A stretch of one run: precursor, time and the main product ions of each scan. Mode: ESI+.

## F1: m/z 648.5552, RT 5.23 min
strong (>30%): 391.2833 355.2606 373.2756 478.3883
medium (5-30%): 648.5643 631.5280 419.2307 449.3379 436.3440 363.1721 413.2700 475.3001 492.3954 478.3508 337.2543 251.0493 475.2822 492.3582
weak (<5%): 307.1101 417.1528 159.1157

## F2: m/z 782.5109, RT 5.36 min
strong (>30%): 723.5386 664.4647
medium (5-30%): 540.4734 184.0722
weak (<5%): 564.3400 219.1726 724.5458

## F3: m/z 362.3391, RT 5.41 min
strong (>30%): 352.3564 340.3575
medium (5-30%): 362.3397

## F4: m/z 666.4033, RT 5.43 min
strong (>30%): 621.3444 643.3263
weak (<5%): 415.1744

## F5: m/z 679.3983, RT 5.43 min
strong (>30%): 621.3442 679.3976
medium (5-30%): 643.3264 666.3788 340.3577 643.2933 59.0622
weak (<5%): 415.1781

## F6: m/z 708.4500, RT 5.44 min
strong (>30%): 698.4954 708.4489 653.4368
medium (5-30%): 621.3411 679.3943 88.1121
weak (<5%): 385.2945 643.3223

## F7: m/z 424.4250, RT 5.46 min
strong (>30%): 388.3545
medium (5-30%): 59.0621 424.4268
weak (<5%): 239.1486 407.3358

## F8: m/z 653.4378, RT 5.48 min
strong (>30%): 429.3729 653.4419
medium (5-30%): 119.0843 165.0905
weak (<5%): 429.2438 191.1083

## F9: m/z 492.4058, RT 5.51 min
strong (>30%): 469.3636
medium (5-30%): 469.3301 492.4020 429.3721 102.1270 447.3461
weak (<5%): 413.2652

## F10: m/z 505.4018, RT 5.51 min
strong (>30%): 469.3634 59.0619 492.4014
medium (5-30%): 505.3984 492.4400 429.3679 447.3444 469.3251 475.2917 363.1728
weak (<5%): 307.1082 419.2332 289.1756 413.2739

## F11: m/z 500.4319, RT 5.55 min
strong (>30%): 149.0227 500.4292 391.2831
medium (5-30%): 167.0329 325.3092 279.1598 483.3513
weak (<5%): 216.1589 209.0772

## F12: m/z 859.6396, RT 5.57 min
strong (>30%): 778.5386 413.2648
medium (5-30%): 859.6354 469.3283 778.2305 184.0725 469.3652

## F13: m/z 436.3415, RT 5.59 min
strong (>30%): 149.0229 391.2841 436.3376
medium (5-30%): 279.1588 167.0316
weak (<5%): 203.1251 113.1325 427.3961 57.0719

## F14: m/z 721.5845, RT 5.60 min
strong (>30%): 721.5772 711.5395 184.0724
medium (5-30%): 652.4661 528.4750

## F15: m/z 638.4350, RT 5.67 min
strong (>30%): 551.3261 439.2016 495.2648 638.4346
medium (5-30%): 621.3094 383.1392 88.1124 327.0763 568.3479 509.1813 565.2482

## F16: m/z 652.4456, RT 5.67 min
strong (>30%): 638.4324 551.3279 621.3071 439.2024 495.2673 652.4449 383.1391
medium (5-30%): 565.2465 509.1837 102.1276 327.0770 638.3322 453.1170 279.1136 568.3527 335.1822
weak (<5%): 223.0528 271.2009 611.3931

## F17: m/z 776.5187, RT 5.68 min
strong (>30%): 752.5197 776.5165
medium (5-30%): 693.4473 569.4554 621.3108 551.3250 638.4340 717.4496 439.1992 495.2665 652.4442 593.4538 184.0730
weak (<5%): 146.9808 638.4170 573.5322 752.4658 652.5118

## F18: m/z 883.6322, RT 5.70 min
strong (>30%): 871.6206 883.6263
medium (5-30%): 826.5379
weak (<5%): 100.1126

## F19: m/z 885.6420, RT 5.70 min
strong (>30%): 883.6269 871.6233 885.6353
medium (5-30%): 883.4958 102.1278

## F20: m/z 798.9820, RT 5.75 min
strong (>30%): 391.2834
medium (5-30%): 149.0224 392.2873 184.0726 167.0332 279.1589

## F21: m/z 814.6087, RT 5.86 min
strong (>30%): 756.5518
medium (5-30%): 814.6017 184.0724

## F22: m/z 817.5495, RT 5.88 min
strong (>30%): 817.5388 756.5513 219.1730
medium (5-30%): 759.5630 814.6003 744.4548 179.1055 184.0727
weak (<5%): 688.3946 632.3296 758.5609 235.1678 814.5452 526.2883 470.2256 800.5211

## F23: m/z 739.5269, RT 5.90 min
strong (>30%): 184.0732 739.5256 703.5734
medium (5-30%): 598.4916
weak (<5%): 685.5605 556.5066 124.9991

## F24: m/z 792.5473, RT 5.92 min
strong (>30%): 778.5314 792.5499
medium (5-30%): 184.0724 719.4594 595.4665
weak (<5%): 756.5544 603.5306 573.4856

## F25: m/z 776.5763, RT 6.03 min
strong (>30%): 768.5504 776.5770 184.0723
weak (<5%): 725.5554

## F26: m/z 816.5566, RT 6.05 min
strong (>30%): 816.5498 790.5333 804.5485
medium (5-30%): 805.5551 757.4760 633.4846 607.4665 758.5627 369.3504 645.4839 731.4587 769.4763 621.4817 745.4766 627.5338
weak (<5%): 184.0722

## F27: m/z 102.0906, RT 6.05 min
strong (>30%): 60.0471 102.0925
medium (5-30%): 60.0834

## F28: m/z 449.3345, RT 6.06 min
strong (>30%): 383.3303 59.0630
weak (<5%): 383.2535

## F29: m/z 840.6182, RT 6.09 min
strong (>30%): 782.5698 184.0739
medium (5-30%): 840.6148

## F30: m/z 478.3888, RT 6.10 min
strong (>30%): 88.1127 359.0287 445.1185 429.0891 369.3506
medium (5-30%): 478.3878 462.1450 167.0540 342.9971 447.0995
weak (<5%): 225.0401 419.0894

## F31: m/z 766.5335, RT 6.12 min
strong (>30%): 756.5523 766.5426 184.0726
weak (<5%): 707.4600

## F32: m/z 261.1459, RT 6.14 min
strong (>30%): 176.0241 177.0428 195.0183 196.0528 196.0212 98.9753 140.0042 195.0538 134.9958 116.9857
medium (5-30%): 141.0038 99.9807 177.0059 201.0684 160.0353 158.0122 238.0678 153.0090 261.1457 159.0165 237.0617 219.0696

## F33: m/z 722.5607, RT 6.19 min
strong (>30%): 705.5868 184.0724
medium (5-30%): 681.4699 722.5512 698.4945
weak (<5%): 705.4573

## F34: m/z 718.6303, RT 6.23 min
strong (>30%): 184.0727
medium (5-30%): 185.0756 700.5814
weak (<5%): 716.2925

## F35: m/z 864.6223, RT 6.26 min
strong (>30%): 832.5845 184.0727
medium (5-30%): 806.5687 864.6186

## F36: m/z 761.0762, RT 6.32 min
strong (>30%): 184.0732
medium (5-30%): 185.0760 186.0773 720.5769
weak (<5%): 124.9989

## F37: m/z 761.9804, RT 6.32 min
strong (>30%): 184.0729 185.0757
medium (5-30%): 186.0770
weak (<5%): 187.0806 124.9990

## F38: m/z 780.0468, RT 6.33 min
strong (>30%): 761.5780 759.5709 758.5678 184.0723 721.4756 760.5739 597.4830
medium (5-30%): 762.5800 185.0754 575.5023
weak (<5%): 186.0776 146.9804

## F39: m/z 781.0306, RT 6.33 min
strong (>30%): 721.4739 597.4836 758.5691 184.0719 722.4798 759.5707 598.4869 760.5704
medium (5-30%): 575.4996 761.5781 146.9809 576.5026 745.4741 621.4834 185.0755 580.5320
weak (<5%): 465.2381 579.5313

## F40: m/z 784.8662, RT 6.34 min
strong (>30%): 184.0728 185.0757
medium (5-30%): 186.0772 782.0588
weak (<5%): 781.5518 124.9991

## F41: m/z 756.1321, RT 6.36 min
strong (>30%): 579.5303
medium (5-30%): 184.0719
weak (<5%): 751.5476

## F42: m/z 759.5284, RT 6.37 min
strong (>30%): 184.0724 185.0747
medium (5-30%): 757.1398 124.9993 184.9594
weak (<5%): 497.3406 184.8636 184.8503 86.0971

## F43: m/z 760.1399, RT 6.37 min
strong (>30%): 184.0725
medium (5-30%): 185.0753 186.0770
weak (<5%): 124.9991 758.1344

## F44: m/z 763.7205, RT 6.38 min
strong (>30%): 184.0726 760.5714 185.0753
medium (5-30%): 759.5714 186.0767 579.5319
weak (<5%): 124.9991 623.4966

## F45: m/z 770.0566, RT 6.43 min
strong (>30%): 758.5656 184.0726 759.5711 580.5357
medium (5-30%): 581.5395 721.4724 722.4774 597.4835 760.5737 579.5320 598.4880 575.5027
weak (<5%): 502.3261 124.9993 753.5563

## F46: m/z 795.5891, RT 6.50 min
strong (>30%): 579.5334 785.5869 184.0726 784.5830
medium (5-30%): 795.5806 778.5554 185.0757
weak (<5%): 747.4928 623.4996

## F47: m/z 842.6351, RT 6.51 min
strong (>30%): 784.5844 842.6310
medium (5-30%): 184.0726 579.5338
weak (<5%): 806.5645

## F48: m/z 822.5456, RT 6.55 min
strong (>30%): 790.5743 184.0721
medium (5-30%): 763.4656 185.0756
weak (<5%): 791.0560 649.5143

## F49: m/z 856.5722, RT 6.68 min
strong (>30%): 856.5821
medium (5-30%): 797.5079 673.5152 807.5691
weak (<5%): 807.6337 808.5840 184.0729 798.5908 651.5319 748.4948 853.8382 624.5012

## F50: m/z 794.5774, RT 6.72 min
strong (>30%): 772.5833 184.0725
medium (5-30%): 735.4929 736.5746 611.5008 653.5405
weak (<5%): 589.5182 756.5516 792.0477 735.5693 185.0755 761.5904 782.5701

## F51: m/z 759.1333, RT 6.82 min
strong (>30%): 184.0733
medium (5-30%): 185.0762
weak (<5%): 757.6210 744.5905

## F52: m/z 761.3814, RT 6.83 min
strong (>30%): 184.0731
medium (5-30%): 185.0757 759.1517 759.5764 124.9999 184.9603
weak (<5%): 758.5698

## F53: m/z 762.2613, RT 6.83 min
strong (>30%): 184.0731
medium (5-30%): 185.0761 186.0774
weak (<5%): 760.1477

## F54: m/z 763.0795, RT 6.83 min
strong (>30%): 184.0734
medium (5-30%): 185.0760 186.0773

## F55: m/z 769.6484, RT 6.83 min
strong (>30%): 184.0733 760.5851 761.5883 762.5923 763.5954
medium (5-30%): 185.0760 628.5399 186.0778

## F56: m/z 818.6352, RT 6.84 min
strong (>30%): 760.5851 810.5999 184.0730
medium (5-30%): 818.6341

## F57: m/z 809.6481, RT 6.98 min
strong (>30%): 184.0735
medium (5-30%): 750.5131 786.6014 626.5207
weak (<5%): 787.6038 749.5090

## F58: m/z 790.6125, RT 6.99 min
strong (>30%): 790.6099
medium (5-30%): 784.5809 184.0719 186.0762 185.0751
weak (<5%): 783.5651 628.5861 187.0795 610.5703

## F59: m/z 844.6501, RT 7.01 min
strong (>30%): 786.5973
medium (5-30%): 811.6001 184.0724 844.6486

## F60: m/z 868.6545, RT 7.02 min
strong (>30%): 810.5965 786.5963
medium (5-30%): 868.6491 184.0715 844.6470

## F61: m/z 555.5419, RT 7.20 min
strong (>30%): 537.5328 265.2706
medium (5-30%): 266.2737 555.5442 264.2679 267.2772 535.5241 519.5236 283.2826
weak (<5%): 284.2866

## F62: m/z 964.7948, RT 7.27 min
strong (>30%): 837.6194
medium (5-30%): 574.5166 184.0735 964.7926
weak (<5%): 413.2660

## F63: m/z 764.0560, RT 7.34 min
strong (>30%): 184.0727
medium (5-30%): 185.0755
weak (<5%): 759.5724 186.0768

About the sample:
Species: Mus musculus
Sample: treatment: maternal control diet, no BPA; material: plasma; time: 10 months
Data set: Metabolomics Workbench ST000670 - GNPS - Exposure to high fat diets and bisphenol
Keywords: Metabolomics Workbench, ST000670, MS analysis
